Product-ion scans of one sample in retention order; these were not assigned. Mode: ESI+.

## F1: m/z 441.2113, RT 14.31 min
90.9772 15
123.0422 32
125.0217 16
137.0589 15
179.0685 14
209.0727 22
233.9240 14
251.1294 26
253.1119 24
253.1450 21
255.1206 14
304.9258 14
307.1530 14
311.1496 14
369.1952 15
381.1868 17
439.2211 65
441.2103 100

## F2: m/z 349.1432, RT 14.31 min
123.0391 9
181.0736 8
184.0704 9
195.0915 14
195.7736 8
205.1161 8
221.0816 17
235.1267 18
237.1148 9
245.0758 9
261.1516 10
262.1884 9
281.1306 9
283.0432 8
283.1594 8
293.1324 14
347.2235 9
349.1432 100

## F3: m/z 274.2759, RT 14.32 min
80.9448 5
80.9558 5
88.0754 7
89.0793 5
107.9636 5
125.0219 7
163.1421 6
172.0729 9
172.9855 6
176.2018 5
194.8280 5
202.0831 5
206.9933 5
217.0310 6
252.0063 5
256.1398 7
256.2646 5
274.2752 100

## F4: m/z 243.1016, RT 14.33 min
117.9840 11
131.0521 18
155.0838 17
161.9742 13
174.0425 11
175.9578 8
179.9835 21
183.0857 9
189.0566 51
190.0550 9
197.1047 10
201.0612 12
202.1165 11
210.0732 14
216.1242 10
219.0298 10
229.0889 12
243.1040 100

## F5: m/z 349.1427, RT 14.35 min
149.0182 6
175.0776 7
178.0981 9
181.0867 6
191.1098 6
235.0992 9
243.0734 11
249.1506 6
259.0982 10
286.2740 7
291.1609 12
293.1338 8
298.9755 9
329.1662 7
347.1456 13
347.2255 6
347.2611 8
349.1443 100

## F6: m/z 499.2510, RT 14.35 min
101.0616 16
107.9689 15
123.0430 95
158.9633 15
181.0831 18
189.0970 21
192.0160 16
195.0941 16
197.0763 29
245.1737 23
250.1471 18
253.1033 21
293.1345 30
311.1625 16
325.1661 20
357.1465 23
497.2538 75
499.2504 100

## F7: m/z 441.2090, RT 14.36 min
100.0791 22
178.0929 20
179.0639 19
181.0841 36
195.1022 42
197.0752 15
200.8690 20
217.0499 17
235.1342 15
251.1328 18
253.1143 19
281.0959 15
305.0950 17
311.1484 37
439.1700 20
439.1938 20
439.2395 76
441.2119 100

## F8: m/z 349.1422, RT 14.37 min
132.9857 13
181.0860 12
183.1198 13
184.8883 10
193.0841 23
195.1250 10
195.9988 11
206.0917 13
216.1149 11
237.0188 11
249.1121 11
263.1234 12
290.1405 12
294.1665 16
301.1900 12
347.1784 26
347.2160 18
349.1439 100

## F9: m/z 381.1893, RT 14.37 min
123.0401 35
169.0479 24
193.0848 20
194.0905 17
209.0824 33
225.1435 19
229.0859 17
233.1655 19
237.1093 22
251.1328 20
293.1810 17
313.1414 80
319.1529 28
319.2249 23
338.9726 18
379.1831 37
379.2319 25
381.1874 100

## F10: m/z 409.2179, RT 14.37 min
80.9482 24
123.0470 19
137.0555 18
177.0858 14
179.0674 29
180.0722 14
180.1036 14
181.0842 20
193.0856 23
209.1065 15
221.0785 15
237.1124 21
249.1424 15
279.1234 27
321.1321 14
407.2029 50
407.2474 32
409.2207 100

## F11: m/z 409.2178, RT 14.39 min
123.0412 23
123.0818 11
149.0137 9
167.0138 9
179.1035 12
206.8949 11
216.9239 13
220.1497 12
295.0449 9
339.1445 12
345.2395 15
347.2050 10
349.2061 11
351.1791 17
407.1279 9
407.2033 54
407.3468 12
409.2189 100

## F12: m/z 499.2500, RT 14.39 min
90.9785 22
123.0421 44
137.0598 28
152.1153 16
158.9628 22
169.0569 17
175.9423 18
184.8923 19
226.9525 63
237.1078 18
269.1374 25
309.1360 17
367.1608 16
439.1786 18
496.2515 18
497.2371 45
497.2761 55
499.2494 100

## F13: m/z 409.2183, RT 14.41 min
98.1059 22
137.0583 31
148.0318 21
169.0559 20
205.0495 20
209.0806 23
223.0970 20
225.1018 18
235.1284 20
237.1198 28
279.1295 21
283.1122 26
323.1532 22
328.2695 33
351.1463 22
407.2172 90
407.3046 19
409.2173 100

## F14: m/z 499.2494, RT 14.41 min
99.0790 16
137.0569 27
158.9603 34
161.1313 16
201.0498 14
223.1319 19
224.0992 16
226.9504 55
235.1298 15
237.1143 25
255.1143 17
267.1301 15
279.1588 14
295.1564 19
368.1397 15
497.2242 51
497.2719 71
499.2497 100

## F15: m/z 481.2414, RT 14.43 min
90.9786 31
101.0694 25
123.0411 39
177.0909 20
181.0480 22
183.0502 15
195.0912 15
209.0746 22
251.0684 100
253.1045 35
269.0796 22
278.1406 18
311.1504 15
396.9412 17
441.1237 17
479.2250 39
479.3017 18
481.2470 66

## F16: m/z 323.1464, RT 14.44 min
158.9604 4
172.0528 4
179.0656 3
219.1001 3
219.1717 4
235.1253 4
257.0866 5
265.1192 3
265.1390 3
281.0822 15
282.0790 6
283.0952 4
304.0826 3
307.0608 4
321.1670 6
321.2016 3
321.2545 5
323.1495 100

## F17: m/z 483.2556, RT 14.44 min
90.9760 21
123.0406 57
141.0520 20
185.0755 18
193.0823 25
226.9494 37
237.1082 29
238.1158 17
239.0934 18
269.1407 17
345.2359 23
353.1538 20
353.1890 19
359.2567 21
363.2294 19
407.2046 17
481.2551 100
483.2561 40

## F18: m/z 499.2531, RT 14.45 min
90.9748 22
123.0419 44
151.0759 13
177.0895 12
181.0821 18
193.9269 16
196.0717 15
203.0504 15
209.0751 13
216.8985 15
224.9756 17
226.9502 21
279.1231 17
468.2999 13
496.2630 14
497.2350 22
497.2721 50
499.2517 100

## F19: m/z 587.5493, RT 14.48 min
95.0831 11
98.9196 8
123.0421 12
137.0165 8
156.9500 14
160.0370 23
205.1175 8
237.1059 12
252.0983 10
265.0758 16
266.8713 10
324.3807 13
345.2353 12
349.1417 16
378.0558 9
519.9965 8
585.2975 19
587.5433 100

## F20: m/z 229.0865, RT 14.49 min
116.9499 2
145.1069 2
145.9522 2
159.0448 3
160.0345 3
163.9611 2
173.0969 3
175.0368 7
185.0591 3
186.0684 2
186.9799 2
187.0374 5
201.0560 4
211.0787 2
212.1610 2
213.0549 14
214.0614 5
229.0873 100

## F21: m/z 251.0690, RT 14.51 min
79.0577 12
80.9481 7
99.0319 8
117.9609 8
123.0428 20
127.1147 9
137.0596 8
139.0726 7
154.9659 9
163.0372 9
171.1200 8
182.8972 8
184.8918 22
193.0798 13
195.1022 9
232.1285 6
234.0798 9
251.0708 100

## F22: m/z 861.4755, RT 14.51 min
125.0224 8
132.0575 7
216.9227 7
226.9526 16
243.9407 7
262.0703 8
323.1943 7
329.0248 24
347.9751 7
367.1756 8
393.9570 7
538.7570 8
553.2271 7
605.2330 12
606.2526 9
647.1477 7
815.2526 7
861.4792 100

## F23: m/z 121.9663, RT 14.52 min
103.9539 14
121.9663 100

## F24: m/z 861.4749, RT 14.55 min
123.0376 3
140.0488 3
216.9293 7
226.9525 16
270.9832 5
323.2059 5
329.0267 18
330.0302 3
419.9976 4
488.8832 3
583.2488 18
583.9590 3
584.2574 4
605.2356 21
606.2357 8
639.4872 3
714.9404 3
861.4763 100

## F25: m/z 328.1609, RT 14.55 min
80.9499 26
90.9746 100
101.0671 32
178.0172 31
179.1033 32
190.9033 26
203.0284 26
213.0615 42
226.0639 26
229.0828 44
239.0687 82
240.0704 26
243.0705 26
245.0864 35
271.0957 44
272.1003 33
297.1183 40
326.1729 36

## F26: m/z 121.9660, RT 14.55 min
77.0047 6
80.9264 7
80.9504 8
82.9372 7
83.0604 4
103.9557 5
112.0182 7
121.9664 100

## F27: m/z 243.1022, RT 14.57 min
76.0745 13
90.9744 12
96.0773 11
106.9526 12
107.9639 12
115.9644 13
131.0477 33
142.1601 13
158.0828 13
161.0572 12
173.0636 18
175.0374 41
177.0523 26
186.2202 13
189.0553 100
197.0639 11
201.0553 10
228.2388 16

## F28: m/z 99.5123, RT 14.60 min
78.9996 27
88.0054 96
88.9997 38
97.0111 100
97.0476 16
98.0087 58

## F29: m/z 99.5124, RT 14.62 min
79.0007 16
79.0185 5
83.9967 7
88.0042 100
89.0016 15
96.0108 4
97.0088 76
98.0070 27

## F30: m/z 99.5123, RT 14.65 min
77.9987 4
78.9992 10
79.9969 11
87.0044 27
88.0041 78
89.0019 18
96.0098 12
97.0099 100
98.0069 49

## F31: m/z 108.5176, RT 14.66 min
77.9989 22
82.9958 6
86.0064 7
87.0042 100
90.9479 5
96.0099 58
97.0086 6
98.0134 7
99.9487 8
105.0159 8

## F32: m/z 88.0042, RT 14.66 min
76.9976 8
77.9988 100
82.9970 26
84.0083 15
85.0068 14
86.0053 58
88.0033 13

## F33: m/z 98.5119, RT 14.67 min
77.9998 23
78.9999 8
81.9363 3
82.9948 3
83.9975 4
87.0043 100
88.0034 48
88.9493 3
89.0042 4
90.9495 6
96.0091 56
96.0437 4
96.9816 3
97.0099 30

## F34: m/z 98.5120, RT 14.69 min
77.9980 18
78.9986 5
82.9956 6
87.0040 100
88.0041 7
95.0120 6
96.0094 68
97.0094 7

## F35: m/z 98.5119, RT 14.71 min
77.9984 25
86.0061 7
87.0039 100
88.0053 10
88.0231 4
96.0097 85
97.0088 7

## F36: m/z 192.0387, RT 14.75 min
97.9917 35
105.9592 57
116.0067 44
123.9644 68
125.9866 35
128.9527 46
129.0137 53
131.9739 53
140.9478 56
142.0754 32
146.9635 36
154.9649 36
159.0334 32
160.0188 37
168.0139 37
169.0231 35
172.9832 35
192.0369 100

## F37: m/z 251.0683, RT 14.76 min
81.0711 9
84.9611 10
107.9535 12
109.0983 11
115.9592 15
155.9733 15
174.9684 10
176.8925 13
177.0529 13
177.1251 12
180.9147 12
191.1049 10
195.0649 10
205.1585 11
233.1532 12
236.1210 11
242.9429 13
251.0658 100

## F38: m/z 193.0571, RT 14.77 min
111.9334 14
123.9626 29
126.0499 15
128.0629 43
134.0188 15
135.0439 43
143.0246 27
152.0281 25
155.0551 16
161.0370 28
170.0441 100
170.9751 19
178.0564 17
179.0466 30
181.7894 15
182.0492 21
185.0606 25
193.0546 23

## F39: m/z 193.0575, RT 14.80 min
90.9490 13
123.9665 18
128.9516 32
135.0429 24
146.9625 25
152.0295 20
152.0620 13
153.9576 12
161.0381 45
169.0666 12
170.0422 100
173.8892 13
175.2138 15
179.0483 40
184.0535 17
185.0630 22
191.0529 15
193.0585 31

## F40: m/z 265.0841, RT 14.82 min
84.9587 17
107.0876 13
180.0371 13
182.0736 15
201.0594 15
202.9002 20
204.9688 14
211.0719 15
214.0231 15
218.0695 39
218.9776 13
222.0816 20
223.0743 16
229.1026 28
241.9842 15
247.0971 19
252.0753 18
265.0851 100

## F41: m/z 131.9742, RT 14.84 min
78.9972 28
85.0852 22
87.0054 28
88.0108 74
92.8990 29
97.0267 31
99.0141 60
104.0062 41
107.0154 24
108.0179 27
109.0224 67
109.1293 26
113.0246 40
113.9640 100
120.0264 25
122.0213 68
123.9641 23
131.9707 33

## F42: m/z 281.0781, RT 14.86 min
131.9655 7
132.9607 7
144.9918 6
159.0870 6
164.0712 9
175.0461 6
184.0490 6
198.9747 9
201.1652 7
216.0318 15
220.1308 8
220.8924 6
228.0577 9
244.1065 9
258.8975 6
259.8939 14
272.0626 13
281.0800 100

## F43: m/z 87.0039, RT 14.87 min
80.0703 12
82.0010 47
87.0058 100

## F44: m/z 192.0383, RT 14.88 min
88.9679 40
123.9659 83
128.9510 100
129.0686 31
131.9733 43
146.9610 60
149.9390 38
151.0044 28
151.9689 28
158.0316 42
160.0142 44
170.9825 51
172.0272 59
184.0915 29
185.0616 84
188.0492 29
189.0552 47
190.0699 45

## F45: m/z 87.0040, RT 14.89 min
77.0055 21
77.9987 40
87.0029 100

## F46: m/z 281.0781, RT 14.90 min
139.0051 8
143.1478 6
162.9019 7
164.8933 7
167.9451 7
193.0166 11
202.9550 8
205.8566 8
229.0872 10
248.9113 7
258.0046 7
258.9948 8
260.0747 8
268.0365 9
272.0601 12
277.0880 6
278.0713 7
281.0816 100

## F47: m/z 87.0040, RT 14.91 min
77.0003 37
77.9964 25
79.9402 29
87.0046 100

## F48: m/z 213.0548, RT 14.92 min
84.9608 14
125.9867 4
128.0590 5
128.9516 12
131.9282 8
143.9952 9
149.9425 17
159.0446 6
165.9733 5
172.9549 9
184.0910 4
185.0615 30
186.0707 9
188.9985 6
189.0431 6
200.0542 26
201.0883 7
213.0560 100

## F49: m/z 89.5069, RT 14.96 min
76.9994 8
77.9994 27
78.9958 6
81.9382 15
82.9970 12
86.0061 19
87.0041 100
88.0043 8

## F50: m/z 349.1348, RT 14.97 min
107.0874 5
143.8578 5
185.0585 6
189.8663 4
190.8487 4
213.0536 11
214.0598 7
246.8638 12
262.8870 4
280.9142 5
282.8797 5
305.0865 5
305.9284 5
314.0934 5
317.0389 5
325.8316 4
326.1527 5
349.1399 100

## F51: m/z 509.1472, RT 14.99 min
251.0682 62
252.0717 9
265.0833 27
266.0857 3
267.0986 3
269.0773 14
281.0778 100
282.0844 18
299.0892 12
300.0901 3
301.0979 3
401.1010 4

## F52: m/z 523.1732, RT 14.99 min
213.0594 5
228.0763 4
229.0852 4
243.0655 7
259.1007 4
265.0840 100
266.0869 23
267.1001 16
268.1047 5
281.0791 72
282.0703 4
283.0902 8
286.8858 4
292.0632 4
299.0910 10
371.1008 4
387.1132 5
493.1026 4

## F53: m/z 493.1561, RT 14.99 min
182.0709 3
185.0647 3
213.0556 16
229.0838 4
251.0685 28
252.0719 6
265.0840 100
266.0872 11
267.1003 25
269.0787 7
378.1070 5
379.1085 6
386.1136 9
387.1042 7

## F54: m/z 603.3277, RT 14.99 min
125.0576 7
213.0563 67
214.0543 8
228.0751 12
243.0645 11
243.1702 24
258.0913 9
259.0974 8
281.0750 8
299.0874 13
303.0546 9
345.2397 100
346.2445 30
349.1406 33
369.0984 7
374.0067 8
386.1114 8
491.1421 9

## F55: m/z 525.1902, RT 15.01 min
177.0443 4
213.0526 6
217.0549 4
229.0546 5
229.0850 8
243.0611 7
265.0846 100
266.0877 17
267.1001 32
268.1020 15
278.9945 5
280.1230 5
281.0797 51
282.0329 6
282.0824 7
283.0881 5
299.0965 6
316.9779 5

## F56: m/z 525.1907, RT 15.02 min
155.0812 4
177.0406 7
211.0789 4
213.0541 7
243.0626 7
243.0958 5
265.0839 100
266.0868 21
267.0984 28
268.1015 8
278.9878 4
281.0788 67
282.0851 12
297.0612 4
299.0959 4
380.0981 4
463.9754 4
475.9421 4

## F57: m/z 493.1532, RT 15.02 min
213.0577 8
229.0860 6
245.1176 4
251.0696 31
252.0703 3
265.0841 100
266.0876 14
267.0979 31
269.0776 5
270.0846 4
378.1013 4
386.1057 6

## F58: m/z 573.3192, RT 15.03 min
81.0291 5
133.1052 4
183.0996 9
213.0554 15
228.0819 4
243.1739 25
244.1849 4
251.0660 5
331.2155 5
343.2295 4
345.0449 5
345.2408 100
346.2506 18
347.0180 4
349.1422 41
364.0326 5
379.0698 4
434.0619 4

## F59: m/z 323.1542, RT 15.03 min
78.9236 5
128.0619 6
143.0836 6
165.0672 8
167.0844 5
168.0559 5
179.0865 5
185.0617 9
211.0742 7
213.0562 11
241.0464 6
242.0510 6
255.0650 5
281.0790 100
282.0815 10
285.1120 7
299.0898 22
323.1494 72

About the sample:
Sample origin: Citrus sinensis
Acquired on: maXis 4G
Preparation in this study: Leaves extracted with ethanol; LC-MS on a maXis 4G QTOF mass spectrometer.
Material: leaf
Extract: ethanol
Method: maXis 4G LC-MS
Data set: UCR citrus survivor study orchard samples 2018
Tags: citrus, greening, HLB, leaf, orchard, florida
